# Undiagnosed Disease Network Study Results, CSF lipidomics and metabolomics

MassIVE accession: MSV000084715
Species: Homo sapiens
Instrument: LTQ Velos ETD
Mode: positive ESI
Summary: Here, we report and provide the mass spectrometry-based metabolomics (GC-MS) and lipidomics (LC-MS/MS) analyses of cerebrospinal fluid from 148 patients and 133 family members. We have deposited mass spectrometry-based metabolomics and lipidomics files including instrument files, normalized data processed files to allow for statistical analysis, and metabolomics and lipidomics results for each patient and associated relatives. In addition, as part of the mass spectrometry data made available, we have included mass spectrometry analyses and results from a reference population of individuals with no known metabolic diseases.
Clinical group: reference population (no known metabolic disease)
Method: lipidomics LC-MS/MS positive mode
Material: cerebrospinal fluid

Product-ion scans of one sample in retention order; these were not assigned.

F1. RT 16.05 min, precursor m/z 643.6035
strong (>30%): 375.3523
medium (5-30%): 148.1272 298.3048 553.5245 585.5505
weak (<5%): 358.3258

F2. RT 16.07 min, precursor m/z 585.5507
strong (>30%): 375.3526
medium (5-30%): 148.1274 298.3050
weak (<5%): 133.1277 165.1540 358.3264

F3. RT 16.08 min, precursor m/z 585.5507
strong (>30%): 375.3481 553.5127
medium (5-30%): 298.2843 552.7792 567.5094

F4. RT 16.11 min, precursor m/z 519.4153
strong (>30%): 433.9782 435.0509 459.1847 461.0600 483.2578 501.4146 502.5152
medium (5-30%): 185.1976 301.1402 374.9988 394.0045 400.7949 415.3285 437.0406 445.3639 460.1512 461.8434 474.7110 476.0095 477.1497 481.5236 484.2169 487.3610 503.6967 504.5381 510.9367 513.2738 514.1771

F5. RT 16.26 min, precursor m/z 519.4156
strong (>30%): 459.2397 461.1736 501.5344 502.5692
medium (5-30%): 253.2960 280.2712 291.2580 393.0223 401.1443 405.1008 407.3994 415.0257 433.1607 434.2354 434.9991 437.4024 456.3566 460.1155 462.1419 463.2642 473.1275 475.3777 483.2231 485.4152 508.0966
weak (<5%): 267.1978 391.0110 403.2339

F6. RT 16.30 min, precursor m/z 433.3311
strong (>30%): 85.1174 127.0820 141.0954 275.0828 289.0791
medium (5-30%): 149.0777 223.1892 293.1956 307.2009 320.9684 377.2293 401.3918 415.3448 416.2278
weak (<5%): 322.9501 373.1409 375.0942

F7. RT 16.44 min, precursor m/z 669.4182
strong (>30%): 499.2399 555.3031
medium (5-30%): 320.2701 341.3870 364.3206 389.8710 390.2992 433.2898 498.5457 500.2433 551.8898 556.3077 611.3647 612.3641
weak (<5%): 124.0674 160.0803 195.0126 243.2850 523.9700

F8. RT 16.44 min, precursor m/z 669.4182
strong (>30%): 611.3270
weak (<5%): 571.5075 584.2138 651.4568 652.3206

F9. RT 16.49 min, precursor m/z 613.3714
strong (>30%): 500.2443 501.2470
medium (5-30%): 444.1816 445.1846 499.2408 556.3069 557.3102

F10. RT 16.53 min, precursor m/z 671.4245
strong (>30%): 612.3552 613.3777
medium (5-30%): 401.1695 419.2247 586.0675 611.3546 653.6069
weak (<5%): 280.9428 346.1338 555.2209 568.6847 587.1861 608.3585 624.4407 640.6372 652.7605 654.7733

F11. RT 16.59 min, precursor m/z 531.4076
strong (>30%): 273.1833 291.1654 345.2365 513.3597
medium (5-30%): 111.1408
weak (<5%): 167.1511 185.1859

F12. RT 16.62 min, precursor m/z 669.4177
strong (>30%): 611.3531
medium (5-30%): 391.1187 584.1702 651.2306
weak (<5%): 459.3300 483.8655 553.9445 652.5447

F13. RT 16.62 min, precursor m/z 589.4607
strong (>30%): 531.3009
medium (5-30%): 571.2775
weak (<5%): 469.3863 529.0585 572.2880

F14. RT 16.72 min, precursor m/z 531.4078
strong (>30%): 273.1344 291.1264 345.1362 513.2849
medium (5-30%): 111.0729
weak (<5%): 185.1598

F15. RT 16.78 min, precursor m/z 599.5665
strong (>30%): 298.3051 389.3685
medium (5-30%): 133.1277 162.1432 388.3625
weak (<5%): 372.3423

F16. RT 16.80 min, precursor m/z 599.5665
strong (>30%): 553.5421
medium (5-30%): 298.2821 389.3686 552.5210 567.5147 581.5700
weak (<5%): 554.5043

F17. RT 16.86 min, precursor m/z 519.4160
strong (>30%): 459.1058 461.1195 501.3928 502.2403
medium (5-30%): 255.1836 267.1416 311.2850 343.0883 353.1675 371.1576 377.0225 386.7629 399.2239 433.7628 434.8718 437.5321 445.3823 457.3592 460.0405 462.1230 463.3376 477.0146 483.4297 487.5040 489.3239 492.7246 503.3131 510.6730

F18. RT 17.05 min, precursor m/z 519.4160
strong (>30%): 459.2208 461.0960 483.4102 501.3731 502.3660
medium (5-30%): 279.1970 281.3515 311.2902 357.0873 361.0995 377.3219 403.0095 407.3457 421.3032 434.0139 435.0796 437.1943 443.1073 450.8565 460.0208 461.8622 463.2315 475.1736 477.2075 487.4311 508.2913 510.7662 513.5249

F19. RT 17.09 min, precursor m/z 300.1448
strong (>30%): 282.1623 283.2312
medium (5-30%): 80.9953 145.1680 162.1867 212.2267 214.9530 228.2209 240.1610 241.1959 241.9512 243.0978 245.1294 259.0220 268.2226
weak (<5%): 108.9511 124.0778 139.1772 232.0229 272.1566

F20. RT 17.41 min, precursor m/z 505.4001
strong (>30%): 420.6605 487.4065 488.3537 496.8018 505.3947
medium (5-30%): 193.1259 268.9084 347.3035 349.3376 357.9955 363.3202 371.2547 385.2437 389.3926 410.1956 431.2402 444.2722 445.2500 446.5220 447.2795 448.1542 449.4124 460.2183 463.3481 466.8818 467.8107 473.4559 497.5155

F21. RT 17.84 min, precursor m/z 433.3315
strong (>30%): 85.0801 127.0671 141.0975 275.0316 289.1092
medium (5-30%): 99.0838 149.0478 223.0932 293.1824 307.1862 320.9485 373.1277 415.2520 416.2959
weak (<5%): 323.0165 375.0760 401.4129

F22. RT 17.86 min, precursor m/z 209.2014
strong (>30%): 149.0056 167.0729 182.1895 191.0654
medium (5-30%): 139.0900
weak (<5%): 181.1325

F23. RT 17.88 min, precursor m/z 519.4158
strong (>30%): 435.0145 458.9381 459.5389 461.2382 483.2193 501.4630 502.3508
medium (5-30%): 193.2108 207.2390 267.0847 305.2993 333.2046 377.2508 389.2920 403.0795 428.4550 431.2761 432.9204 433.9671 443.0511 445.2919 447.4023 460.5153 462.0863 463.3974 477.0241 488.7798 504.7346

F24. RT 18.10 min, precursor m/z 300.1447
strong (>30%): 282.1878 283.1646
medium (5-30%): 134.1446 215.0381 240.1071 241.1911 241.9433 242.8621 272.1948
weak (<5%): 97.0868 179.0175 201.1056 224.9105 262.9456 265.0219 281.2838

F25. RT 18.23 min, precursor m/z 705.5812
strong (>30%): 184.0737
medium (5-30%): 185.0773 186.0780

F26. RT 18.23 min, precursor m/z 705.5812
strong (>30%): 184.0321
medium (5-30%): 185.0507 186.0194 687.5895
weak (<5%): 686.5884

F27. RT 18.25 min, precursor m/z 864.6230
strong (>30%): 582.3696 779.5574 806.6294
medium (5-30%): 550.4962 725.6567 726.6127 728.4979 780.5946 801.6060 804.5749 805.7553 807.5967 808.5429 812.7564 826.5579 828.5863 829.7012 832.6307 834.5114 846.7229 847.6215 848.4852
weak (<5%): 478.4790 520.6016 682.5126 744.8456 814.5782 845.5643

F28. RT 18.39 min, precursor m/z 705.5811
strong (>30%): 184.0737
medium (5-30%): 185.0773 186.0780

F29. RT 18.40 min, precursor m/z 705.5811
strong (>30%): 184.0575
medium (5-30%): 185.0073 186.0003 687.5851
weak (<5%): 686.4749

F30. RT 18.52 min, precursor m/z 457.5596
strong (>30%): 120.9774
